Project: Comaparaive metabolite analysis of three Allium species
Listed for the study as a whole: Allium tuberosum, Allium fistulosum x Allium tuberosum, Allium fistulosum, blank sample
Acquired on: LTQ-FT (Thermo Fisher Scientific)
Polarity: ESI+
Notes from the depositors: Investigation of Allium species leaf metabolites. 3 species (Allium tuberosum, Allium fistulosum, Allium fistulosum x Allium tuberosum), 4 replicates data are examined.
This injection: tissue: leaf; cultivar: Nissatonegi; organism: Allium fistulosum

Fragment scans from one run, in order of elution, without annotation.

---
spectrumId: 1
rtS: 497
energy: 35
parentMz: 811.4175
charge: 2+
mz: [736.6098,680.0781,788.1392,737.5085,1164.5387,722.6796,666.0635,680.9920,1065.4973,1165.4885,1221.4822,801.6603,794.1369,793.1605,1222.4607,1066.5903,788.8673,727.6983,1166.4705,723.4835,456.1806,994.5618,666.8659,308.1947]
intensity: [1.00,0.49,0.20,0.19,0.16,0.14,0.13,0.13,0.07,0.07,0.06,0.06,0.06,0.06,0.05,0.04,0.04,0.04,0.04,0.03,0.03,0.03,0.02,0.02]

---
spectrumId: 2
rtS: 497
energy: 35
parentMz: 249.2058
mz: [173.0033,115.0859,116.9910,231.1150,174.9807,101.0565,205.0296,203.1299,186.9324]
intensity: [1.00,0.34,0.13,0.09,0.08,0.05,0.03,0.03,0.03]

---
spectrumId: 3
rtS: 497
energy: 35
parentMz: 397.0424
mz: [306.8528,378.9418,262.9630,335.0468,261.0070,350.9876,249.0265,281.0138,273.0115,289.1085,308.8907,360.9504,216.9678,332.9886,235.0511,353.0602,278.8737,291.0442,276.9569,245.0445]
intensity: [1.00,0.72,0.67,0.65,0.54,0.53,0.45,0.35,0.12,0.10,0.10,0.07,0.04,0.04,0.03,0.03,0.03,0.02,0.02,0.02]

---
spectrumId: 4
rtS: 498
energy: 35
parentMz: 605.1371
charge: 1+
mz: [397.0305,471.1279,393.2401]
intensity: [1.00,0.07,0.04]

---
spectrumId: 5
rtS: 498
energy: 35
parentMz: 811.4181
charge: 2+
mz: [736.6120,680.0889,737.5020,1164.5659,666.0658,1165.6003,788.6102,723.0698,680.8812,787.8839,1065.3766,1222.6359,801.7830,722.3525,793.3521,727.8051,1221.5187,794.0947,1066.5288,994.3444,667.0511,1166.6827,308.3080,681.5690,789.5135]
intensity: [1.00,0.53,0.21,0.16,0.15,0.13,0.12,0.10,0.09,0.08,0.07,0.07,0.07,0.07,0.06,0.05,0.05,0.04,0.04,0.03,0.03,0.03,0.03,0.02,0.02]

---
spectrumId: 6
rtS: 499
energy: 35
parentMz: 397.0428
mz: [306.8789,263.0182,378.9722,335.1258,351.0430,261.0253,249.0111,280.9672,273.0238,289.0413,361.0098,308.9568,378.2577,333.0361,280.3174,216.9367,290.8369,278.9233,314.9937,235.0410,245.0660]
intensity: [1.00,0.59,0.58,0.53,0.52,0.47,0.47,0.39,0.11,0.09,0.08,0.08,0.07,0.05,0.04,0.04,0.03,0.03,0.03,0.02,0.02]

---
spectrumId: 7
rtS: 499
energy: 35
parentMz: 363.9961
mz: [320.0312,274.1316,304.0183,346.0713,345.4119,318.1283,301.9742,296.8408,151.9953,276.7071,289.9480,316.1918,259.9929,255.9813,334.9222,348.1110,306.9934,257.7754,321.9321,217.0486,342.1001,348.7821,216.1844,301.2173,287.9529,244.9902,332.0412,231.8818]
intensity: [1.00,0.49,0.38,0.36,0.34,0.28,0.27,0.24,0.23,0.21,0.21,0.19,0.19,0.17,0.17,0.16,0.16,0.15,0.13,0.12,0.12,0.09,0.09,0.08,0.07,0.07,0.07,0.07]

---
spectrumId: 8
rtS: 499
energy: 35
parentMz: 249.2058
mz: [173.0176,115.0027,117.0549,231.0184,175.0467,203.0646,101.0530,205.0362,187.0252,221.0656,133.0506]
intensity: [1.00,0.32,0.12,0.11,0.07,0.06,0.05,0.04,0.04,0.02,0.02]

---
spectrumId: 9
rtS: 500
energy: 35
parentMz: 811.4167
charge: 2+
mz: [736.5615,680.1242,1164.5972,737.4940,788.0981,722.6514,681.0193,793.3337,1165.5624,1221.6309,1065.5347,666.4450,801.6496,789.1138,665.8128,794.1688,1222.5735,727.8027,1066.5330,723.4118,728.5934,994.5046,308.1658,1166.5601,1223.6204,439.1324,456.2646]
intensity: [1.00,0.49,0.19,0.19,0.18,0.14,0.09,0.09,0.08,0.08,0.07,0.06,0.06,0.05,0.05,0.05,0.04,0.04,0.04,0.03,0.03,0.03,0.03,0.03,0.02,0.02,0.02]

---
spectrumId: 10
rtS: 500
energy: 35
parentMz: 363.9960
mz: [319.9730,273.9218,345.8568,301.9926,315.9196,318.1448,304.0280,152.1010,342.8170,230.1708,256.0188,336.3588,229.1460,265.8860,333.8360,284.0126,308.0461,347.9831,199.9180,306.0526,337.1549,293.0228,282.0718,214.1180,323.2838,243.0142,329.0934,170.8979]
intensity: [1.00,0.75,0.69,0.36,0.33,0.27,0.21,0.16,0.15,0.14,0.12,0.11,0.11,0.11,0.10,0.10,0.10,0.08,0.08,0.08,0.08,0.07,0.07,0.07,0.07,0.06,0.06,0.06]

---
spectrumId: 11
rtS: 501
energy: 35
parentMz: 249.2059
mz: [172.9733,115.0586,117.0840,231.0300,175.0330,205.0734,203.0276,187.0363]
intensity: [1.00,0.34,0.11,0.11,0.09,0.04,0.03,0.02]

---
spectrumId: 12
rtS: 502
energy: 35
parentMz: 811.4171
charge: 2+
mz: [736.3622,737.0377,680.5610,679.8271,788.1201,1164.5494,666.0714,722.6259,1165.5447,1065.5116,793.6460,801.6906,1221.5990,789.1116,728.0106,994.4573,737.9346,1066.6115,1166.5898,1222.5946,666.9457,792.8676,308.2548,723.4666,995.4355,671.4883,1223.5702,1358.6840]
intensity: [1.00,0.88,0.55,0.43,0.28,0.27,0.19,0.18,0.17,0.11,0.11,0.10,0.09,0.08,0.07,0.07,0.06,0.06,0.06,0.05,0.05,0.04,0.04,0.04,0.03,0.03,0.03,0.03]

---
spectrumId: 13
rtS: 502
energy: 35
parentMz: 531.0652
mz: [397.0429]
intensity: [1.00]

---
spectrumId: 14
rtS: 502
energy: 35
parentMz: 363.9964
mz: [273.9663,320.1132,346.0838,301.9558,230.0569,317.8881,304.1504,345.1300,328.1782,319.2706,341.4047,316.0072,229.1490,298.1467,152.1772,217.2678,332.1405,293.8904,348.0189,266.1694,123.1554,278.8253,240.0692,275.1872,213.9000,347.2836,291.9167,289.8538]
intensity: [1.00,0.76,0.65,0.42,0.25,0.22,0.21,0.17,0.13,0.12,0.11,0.11,0.10,0.10,0.09,0.08,0.07,0.06,0.06,0.06,0.06,0.06,0.05,0.05,0.05,0.04,0.04,0.04]

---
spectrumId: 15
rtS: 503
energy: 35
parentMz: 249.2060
mz: [173.1198,230.9334,117.0454,202.9198,205.1022,174.9542,187.0114,193.1541,221.0729]
intensity: [1.00,0.16,0.15,0.08,0.07,0.07,0.04,0.03,0.02]

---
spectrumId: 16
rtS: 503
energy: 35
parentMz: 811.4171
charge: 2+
mz: [737.0960,736.3986,680.0765,1164.5808,722.6273,788.5250,666.4996,681.0513,1165.5867,787.8308,1065.5464,665.8254,793.2202,794.0937,801.6837,1221.4927,1222.5667,723.5419,994.4587,1166.6116,1066.5115,308.0842,727.5178,671.4229,439.2402,728.9390,995.4898,538.3037]
intensity: [1.00,0.95,0.81,0.25,0.18,0.17,0.17,0.17,0.16,0.15,0.14,0.11,0.09,0.08,0.08,0.08,0.08,0.07,0.07,0.07,0.06,0.05,0.04,0.04,0.04,0.04,0.03,0.03]

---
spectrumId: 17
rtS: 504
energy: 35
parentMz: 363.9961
mz: [274.0417,346.0730,320.1185,319.1937,304.0344,302.1547,212.0488,347.6748,291.1449,284.1387,328.0385,300.3347,306.8888,289.8456,219.9371,316.0150,258.1033,255.9826,273.3047,260.0741,348.9463,253.3135,223.8041,251.9083,342.2993,338.2982,229.1489,280.1595]
intensity: [1.00,0.80,0.76,0.53,0.34,0.23,0.23,0.22,0.19,0.17,0.16,0.15,0.15,0.15,0.15,0.14,0.13,0.12,0.12,0.11,0.11,0.11,0.10,0.09,0.09,0.09,0.09,0.08]

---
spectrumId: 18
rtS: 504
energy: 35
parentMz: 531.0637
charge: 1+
mz: [397.0217]
intensity: [1.00]

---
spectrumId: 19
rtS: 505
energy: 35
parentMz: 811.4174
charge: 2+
mz: [736.5511,680.0819,788.1007,737.4493,1164.5454,666.0294,722.6198,1165.5481,680.9739,793.1570,1065.4750,1221.5283,801.7067,727.6630,789.1055,1066.5436,1222.5162,994.4876,793.8892,1166.5813,308.2311,728.5529,666.8738,456.3202,723.5567,538.3018]
intensity: [1.00,0.51,0.18,0.18,0.16,0.14,0.13,0.10,0.09,0.07,0.07,0.07,0.06,0.05,0.05,0.05,0.05,0.04,0.04,0.04,0.03,0.03,0.02,0.02,0.02,0.02]

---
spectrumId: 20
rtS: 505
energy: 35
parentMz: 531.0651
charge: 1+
mz: [397.0087]
intensity: [1.00]

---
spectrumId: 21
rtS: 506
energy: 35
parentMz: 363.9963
mz: [273.9570,319.9457,345.7536,346.3799,273.3253,230.1381,302.0518,317.9623,308.1842,229.2296,354.7647,334.0410,264.1198,318.8294,327.7559,333.0424,260.9968,247.8802,336.0411,300.2409,355.7304,337.1850,297.0236,279.2895,303.7996,256.0411,241.2346,166.0715]
intensity: [1.00,0.81,0.52,0.33,0.29,0.28,0.21,0.21,0.20,0.19,0.19,0.19,0.16,0.16,0.15,0.15,0.12,0.12,0.12,0.11,0.10,0.10,0.09,0.09,0.08,0.08,0.07,0.06]

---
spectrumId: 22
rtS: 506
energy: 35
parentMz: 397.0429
mz: [306.9027,378.9300,262.9076,334.9893,249.0681,351.0165,260.9410,280.8627,289.0496,272.9958,360.8481,308.9007,217.0801,333.0305,290.9644,235.0276,353.1018,314.9724,203.0436]
intensity: [1.00,0.70,0.69,0.63,0.55,0.53,0.49,0.41,0.13,0.11,0.10,0.09,0.07,0.05,0.04,0.03,0.02,0.02,0.02]

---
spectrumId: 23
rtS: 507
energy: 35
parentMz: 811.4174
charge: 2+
mz: [736.5953,680.0980,788.0856,737.5067,1164.5275,1165.5623,681.1204,1065.4944,801.7006,793.5111,666.4927,723.0204,722.3134,665.7855,1221.5544,727.6658,788.9442,1222.5543,994.4985,1166.5645,1066.5487,308.1664,728.6142,792.7580,439.2051,456.2148,1223.5358]
intensity: [1.00,0.58,0.22,0.21,0.18,0.09,0.08,0.08,0.08,0.08,0.08,0.08,0.07,0.07,0.06,0.05,0.05,0.05,0.05,0.04,0.03,0.03,0.03,0.02,0.02,0.02,0.02]

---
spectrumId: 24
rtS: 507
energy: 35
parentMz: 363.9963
mz: [320.0005,345.9404,274.0500,248.0849,328.0898,317.9326,220.0122,304.2281,301.2005,310.3413,301.9956,257.9978,230.1042,261.9975,354.8586,323.2847,150.9759,265.7269,255.9103,291.8416,152.1345,212.0995,217.0710,260.0029,272.0266,315.2014,231.0547,275.0476]
intensity: [1.00,0.87,0.52,0.26,0.20,0.17,0.17,0.17,0.16,0.16,0.14,0.14,0.14,0.12,0.09,0.08,0.07,0.07,0.07,0.07,0.07,0.07,0.06,0.06,0.06,0.06,0.06,0.06]

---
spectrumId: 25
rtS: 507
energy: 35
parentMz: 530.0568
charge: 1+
mz: [397.0224]
intensity: [1.00]

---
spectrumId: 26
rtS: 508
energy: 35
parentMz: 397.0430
mz: [306.8312,378.8936,335.0790,262.8918,351.0199,260.9440,248.9728,280.8759,272.9934,289.1083,360.8128,308.9922,333.0602,216.9965,198.9949,278.8448,244.9650,314.9875,290.9520,353.1591,235.0968,319.0935]
intensity: [1.00,0.80,0.68,0.62,0.56,0.55,0.51,0.45,0.10,0.08,0.08,0.07,0.06,0.04,0.04,0.03,0.03,0.03,0.03,0.03,0.03,0.02]

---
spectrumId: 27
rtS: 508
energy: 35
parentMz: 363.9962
mz: [320.0452,346.1519,273.9087,318.8668,257.8583,303.9697,340.7596,246.9147,152.1147,302.0067,288.9898,245.1410,217.2006,264.0237,331.9126,347.3972,332.6824,305.8944,304.9264,349.1548,271.9834,328.3834,331.0167,281.8300,313.0816,259.2849,235.1075,354.9482]
intensity: [1.00,0.69,0.52,0.21,0.16,0.16,0.15,0.14,0.13,0.11,0.09,0.09,0.09,0.08,0.08,0.07,0.07,0.06,0.06,0.06,0.06,0.06,0.06,0.05,0.05,0.05,0.04,0.04]

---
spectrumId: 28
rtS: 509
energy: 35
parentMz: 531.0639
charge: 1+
mz: [396.9878]
intensity: [1.00]

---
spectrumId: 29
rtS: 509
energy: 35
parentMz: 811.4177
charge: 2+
mz: [736.6431,680.0794,788.1157,737.5079,722.7365,1164.5693,666.5284,681.0820,1165.5060,801.8310,665.7463,1065.5173,728.1111,789.1291,1221.6218,1222.5745,793.2262,793.9454,1066.5602,994.3964,671.2053,538.3558,779.4472,723.5159,456.3978]
intensity: [1.00,0.46,0.18,0.17,0.13,0.12,0.11,0.11,0.09,0.09,0.08,0.07,0.07,0.05,0.05,0.05,0.04,0.04,0.03,0.03,0.03,0.03,0.02,0.02,0.02]

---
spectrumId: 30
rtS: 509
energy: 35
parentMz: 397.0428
mz: [306.8612,378.8877,262.9066,334.9645,351.0529,260.9605,249.0697,280.8475,272.9203,308.9277,361.0100,289.0757,217.0290,278.9191,333.0708,290.9571,315.0206,323.1703,353.1326,319.0376,245.0557,360.3748,199.0325]
intensity: [1.00,0.73,0.71,0.67,0.52,0.51,0.49,0.48,0.11,0.10,0.07,0.06,0.06,0.04,0.04,0.04,0.04,0.03,0.02,0.02,0.02,0.02,0.02]

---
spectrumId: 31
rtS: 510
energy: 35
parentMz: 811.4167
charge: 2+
mz: [736.9954,736.2708,680.0766,788.0923,1164.5339,722.7063,681.0142,1165.5314,793.5414,1065.5471,665.8350,801.6960,666.6276,789.1355,1222.5629,1221.5687,1166.4738,727.8377,1066.5371,737.9127,994.5301,792.7523,308.2522,1223.5460,439.2474,538.2894,723.4883,421.2311]
intensity: [1.00,0.93,0.83,0.33,0.25,0.20,0.17,0.15,0.12,0.11,0.11,0.10,0.10,0.08,0.08,0.08,0.07,0.07,0.07,0.07,0.06,0.05,0.04,0.04,0.03,0.03,0.03,0.03]

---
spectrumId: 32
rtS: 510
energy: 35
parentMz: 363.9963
mz: [319.9699,345.8156,303.7742,273.9677,354.8269,302.0447,315.9497,281.2029,341.2085,192.1520,348.8692,276.9437,229.9800,333.1212,306.9276,152.1554,229.0799,334.2165,334.8915,317.9323,290.0280,338.0097,300.3349,188.0245,284.0497,214.0396,251.2140,348.1751]
intensity: [1.00,0.68,0.66,0.57,0.24,0.13,0.12,0.11,0.10,0.09,0.08,0.08,0.08,0.07,0.07,0.07,0.07,0.07,0.06,0.06,0.05,0.05,0.05,0.05,0.05,0.04,0.04,0.04]

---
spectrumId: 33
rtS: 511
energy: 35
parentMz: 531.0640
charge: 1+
mz: [396.9822]
intensity: [1.00]

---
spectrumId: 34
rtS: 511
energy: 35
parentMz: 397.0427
mz: [306.8228,378.9248,335.0933,263.0145,350.9335,249.0368,261.0049,281.0443,272.9313,289.0117,360.9147,308.8939,333.0295,290.9847,216.9779,278.8730,315.0564,244.9272,323.0846,199.0579,234.9204,276.9500,353.0415,203.1009,187.0983]
intensity: [1.00,0.81,0.75,0.69,0.54,0.52,0.46,0.41,0.10,0.09,0.08,0.08,0.04,0.04,0.04,0.03,0.03,0.03,0.03,0.03,0.03,0.03,0.02,0.02,0.02]

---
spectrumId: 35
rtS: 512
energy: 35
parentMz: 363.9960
mz: [319.9341,274.0054,346.0280,303.9958,302.0337,317.9409,152.1427,347.4046,229.9614,316.0177,333.9591,327.9291,256.0638,258.1583,285.3529,260.2743,316.7884,351.0169,319.0773,345.0170,226.0815,332.9357,248.0652,299.9047,331.0926,292.0338,321.8387,275.0398]
intensity: [1.00,0.74,0.65,0.42,0.42,0.31,0.21,0.21,0.15,0.14,0.14,0.13,0.11,0.10,0.10,0.10,0.09,0.09,0.08,0.07,0.06,0.06,0.05,0.05,0.05,0.05,0.05,0.05]

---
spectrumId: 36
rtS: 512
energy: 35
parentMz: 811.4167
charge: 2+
mz: [737.0068,736.3217,680.5031,679.7827,1164.5421,722.6423,666.0696,788.5700,1165.5376,787.8575,1065.4919,728.1174,1221.5142,793.1404,1222.5583,802.0853,1066.5131,737.9846,793.9107,1166.5685,994.5435,666.9681,681.3375,671.5250,801.2999,439.0214,456.1566,723.5750]
intensity: [1.00,0.95,0.47,0.45,0.25,0.22,0.22,0.20,0.19,0.19,0.13,0.11,0.10,0.10,0.09,0.08,0.08,0.07,0.07,0.06,0.06,0.05,0.05,0.04,0.04,0.04,0.04,0.03]

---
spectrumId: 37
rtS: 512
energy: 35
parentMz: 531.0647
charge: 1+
mz: [396.9883]
intensity: [1.00]

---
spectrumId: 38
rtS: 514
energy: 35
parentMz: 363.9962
mz: [320.0337,346.1281,303.8840,274.1037,283.0349,333.9525,328.1529,318.0110,335.7209,217.0138,308.2216,302.0740,152.0895,255.8818,170.1820,229.0629,244.1179,189.2122,289.2634,319.0182,276.0284,120.0024,353.8209,292.0642,348.1933,310.7771,271.2997,301.3618]
intensity: [1.00,0.45,0.37,0.34,0.24,0.22,0.21,0.21,0.16,0.14,0.13,0.13,0.12,0.12,0.09,0.09,0.09,0.09,0.08,0.07,0.07,0.07,0.07,0.07,0.06,0.06,0.06,0.06]

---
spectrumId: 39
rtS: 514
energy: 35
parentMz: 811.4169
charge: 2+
mz: [736.5776,680.1086,737.4963,1164.5552,722.7038,666.0594,1165.5640,788.4265,681.0783,787.8232,793.1275,1065.4688,801.7745,1221.6060,789.1041,793.9827,1066.4592,1166.5916,727.6801,1222.5875,728.5558,994.4897,308.2574,666.9727,538.1912,555.1785]
intensity: [1.00,0.51,0.19,0.15,0.12,0.11,0.10,0.09,0.09,0.08,0.08,0.07,0.06,0.06,0.06,0.05,0.04,0.04,0.04,0.04,0.03,0.03,0.03,0.02,0.02,0.02]

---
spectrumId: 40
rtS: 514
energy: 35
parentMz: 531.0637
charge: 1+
mz: [397.0231]
intensity: [1.00]

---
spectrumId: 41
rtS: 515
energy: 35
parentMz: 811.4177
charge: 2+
mz: [736.3398,737.0544,679.7895,680.4026,788.1295,1164.5568,722.6605,1165.5563,793.5535,681.0736,666.4965,801.7678,665.7798,1065.5208,1221.5947,727.7204,737.9800,1222.5626,1066.5116,1166.5721,994.4412,723.4449,792.8115,308.2936,995.4904,789.0185,456.2914,728.5193]
intensity: [1.00,0.93,0.46,0.41,0.36,0.29,0.26,0.19,0.16,0.16,0.15,0.14,0.12,0.12,0.10,0.09,0.09,0.08,0.07,0.06,0.06,0.05,0.04,0.04,0.04,0.04,0.04,0.03]

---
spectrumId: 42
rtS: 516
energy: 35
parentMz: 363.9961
mz: [320.0407,274.0484,345.8467,304.0519,301.7505,317.8594,328.3451,315.9838,331.1956,217.2473,299.9732,230.0873,276.1166,187.1785,350.2304,348.9104,337.2452,231.1917,333.9879,252.1527,332.0347,272.0558,205.8570,269.8387,186.1129,246.7242,284.1425,336.1443]
intensity: [1.00,0.69,0.51,0.39,0.27,0.22,0.15,0.13,0.13,0.10,0.10,0.10,0.09,0.09,0.08,0.07,0.07,0.07,0.06,0.06,0.06,0.05,0.05,0.05,0.05,0.05,0.05,0.04]

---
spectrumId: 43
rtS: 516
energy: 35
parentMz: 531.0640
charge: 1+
mz: [397.0141]
intensity: [1.00]

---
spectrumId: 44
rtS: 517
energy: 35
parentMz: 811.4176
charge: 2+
mz: [736.5538,679.8896,680.5601,737.5797,788.0956,1164.4524,666.0936,1165.4722,723.1182,793.1804,1065.3870,722.3279,1221.5076,801.6478,1222.5562,789.1093,727.6246,794.1541,1066.5558,1166.5343,666.9193,994.5301,308.2048,995.5789,538.3660,681.4599,728.4094,1067.5476]
intensity: [1.00,0.29,0.23,0.20,0.19,0.15,0.13,0.12,0.08,0.08,0.07,0.06,0.06,0.06,0.06,0.05,0.04,0.04,0.03,0.03,0.03,0.03,0.03,0.03,0.02,0.02,0.02,0.02]

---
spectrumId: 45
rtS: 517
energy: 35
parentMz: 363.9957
mz: [319.9674,345.8925,273.9105,303.9774,317.8092,302.1844,301.3509,345.1247,319.3580,230.0042,233.0035,265.0183,248.0791,276.0672,305.8444,323.1877,347.7037,216.1645,283.7635,152.1772,228.8658,279.9301,226.1758,335.8553,357.1977,208.1895,255.8155,330.7154]
intensity: [1.00,0.81,0.65,0.58,0.48,0.29,0.23,0.21,0.19,0.19,0.18,0.18,0.15,0.15,0.13,0.12,0.12,0.12,0.12,0.10,0.09,0.09,0.09,0.09,0.08,0.08,0.07,0.07]

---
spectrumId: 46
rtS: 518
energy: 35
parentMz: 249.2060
mz: [173.0429,115.0177,117.1101,230.9756,175.0123,101.1118,203.0391,205.0973,187.0726,159.0474,193.1203]
intensity: [1.00,0.28,0.13,0.12,0.11,0.07,0.06,0.04,0.03,0.03,0.02]

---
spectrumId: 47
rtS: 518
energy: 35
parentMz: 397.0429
mz: [306.8885,334.9895,262.9325,378.9366,351.0509,260.9312,248.9369,280.7999,272.9786,289.0031,309.0037,378.3307,360.9885,217.0719,332.9759,290.9673,278.9935,353.1285,247.0648,277.0843]
intensity: [1.00,0.65,0.61,0.56,0.54,0.49,0.48,0.40,0.10,0.09,0.08,0.08,0.07,0.04,0.04,0.03,0.03,0.02,0.02,0.02]

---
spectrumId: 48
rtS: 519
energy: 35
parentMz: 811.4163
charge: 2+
mz: [736.5903,680.0848,737.5137,788.0468,1164.5807,666.1313,722.6111,1165.4961,681.0161,1065.4946,788.9634,1221.5948,793.2090,1222.5889,727.7579,794.0847,1166.6082,994.4178,802.0616,1066.5106,723.6160,728.3793,795.3495,308.3440,1223.5856]
intensity: [1.00,0.54,0.23,0.20,0.18,0.13,0.13,0.11,0.11,0.09,0.07,0.07,0.06,0.06,0.05,0.05,0.04,0.04,0.04,0.03,0.03,0.03,0.03,0.02,0.02]

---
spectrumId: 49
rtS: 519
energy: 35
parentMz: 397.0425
mz: [306.9025,378.9133,262.9127,335.1022,248.9969,260.9238,351.0192,280.8481,273.0071,289.1107,309.0140,360.8678,333.0118,217.0061,245.0491,278.9771,290.8329,314.9660,199.0391,323.0869,277.1025]
intensity: [1.00,0.81,0.69,0.59,0.51,0.50,0.49,0.41,0.11,0.10,0.09,0.07,0.04,0.03,0.03,0.03,0.03,0.03,0.02,0.02,0.02]

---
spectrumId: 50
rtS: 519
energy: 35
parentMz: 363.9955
mz: [303.9498,320.0415,274.0173,346.1122,151.9718,345.3104,302.1243,317.7986,260.1209,333.1770,257.9902,185.8729,217.1967,256.2936,341.1591,348.9290,334.9283,299.9893,322.2582,328.0091,284.0061,296.2385,276.0626,290.1503,352.9732,248.0259,293.0232,214.0115]
intensity: [1.00,0.93,0.70,0.60,0.41,0.35,0.30,0.19,0.17,0.16,0.15,0.13,0.12,0.11,0.10,0.10,0.10,0.09,0.08,0.08,0.08,0.08,0.08,0.07,0.07,0.07,0.07,0.07]

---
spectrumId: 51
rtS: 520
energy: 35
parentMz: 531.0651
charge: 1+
mz: [396.9964]
intensity: [1.00]
